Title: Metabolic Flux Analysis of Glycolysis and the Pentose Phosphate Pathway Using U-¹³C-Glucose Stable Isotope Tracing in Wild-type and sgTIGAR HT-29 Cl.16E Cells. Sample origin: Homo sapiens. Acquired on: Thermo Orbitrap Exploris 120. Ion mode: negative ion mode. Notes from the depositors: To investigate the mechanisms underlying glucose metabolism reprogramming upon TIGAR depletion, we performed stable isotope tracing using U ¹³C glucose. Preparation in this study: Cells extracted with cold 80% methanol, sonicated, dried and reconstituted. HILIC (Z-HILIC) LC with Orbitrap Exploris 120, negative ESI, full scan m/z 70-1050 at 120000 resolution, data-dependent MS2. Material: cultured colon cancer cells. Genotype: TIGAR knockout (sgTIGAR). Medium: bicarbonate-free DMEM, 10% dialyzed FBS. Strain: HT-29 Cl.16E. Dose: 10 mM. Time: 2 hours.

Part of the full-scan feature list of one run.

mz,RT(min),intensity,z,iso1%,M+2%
201.0710,0.39,1.3e6,-,-,-
838.5604,0.39,8.3e5,1,81,-
533.4551,0.39,7.1e5,-,-,-
561.4864,0.39,7.0e5,-,-,-
224.0280,0.39,6.9e5,-,-,-
75.9219,0.39,6.5e5,-,-,-
154.9905,0.39,5.6e5,-,-,-
298.1295,0.39,4.8e5,-,-,-
705.2965,0.39,4.6e5,-,-,-
830.6275,0.39,4.4e5,-,-,-
192.1064,0.39,4.3e5,-,-,-
490.0597,0.39,4.1e5,-,-,-
711.3061,0.39,4.0e5,-,-,-
606.8936,0.39,4.0e5,-,-,-
725.2138,0.39,3.8e5,-,-,-
852.6122,0.39,3.6e5,-,-,-
212.1373,0.39,3.4e5,-,-,-
222.1580,0.39,3.0e5,-,-,-
269.7295,0.39,2.5e5,-,-,-
184.9842,0.39,1.5e6,-,-,-
747.5161,0.39,1.4e6,-,-,-
200.0119,0.39,1.1e6,-,-,-
277.2172,0.39,7.8e5,-,-,-
91.0301,0.39,7.2e5,-,-,-
898.5787,0.39,6.5e5,-,-,-
166.0509,0.39,5.8e5,-,-,-
723.2168,0.39,5.1e5,-,-,-
862.5607,0.39,4.2e5,-,-,-
782.3268,0.39,3.8e5,-,-,-
842.5916,0.40,1.4e6,1,60,-
277.1445,0.40,1.1e6,-,-,-
840.5760,0.40,1.1e6,1,72,-
721.5011,0.40,1.1e6,-,-,-
830.5919,0.40,8.1e5,1,46,-
321.2200,0.40,6.7e5,-,-,-
815.5641,0.40,6.5e5,-,-,-
784.3233,0.40,6.5e5,-,-,-
381.1344,0.40,6.0e5,-,-,-
149.0608,0.40,5.6e5,-,-,-
867.5940,0.40,5.5e5,-,-,-
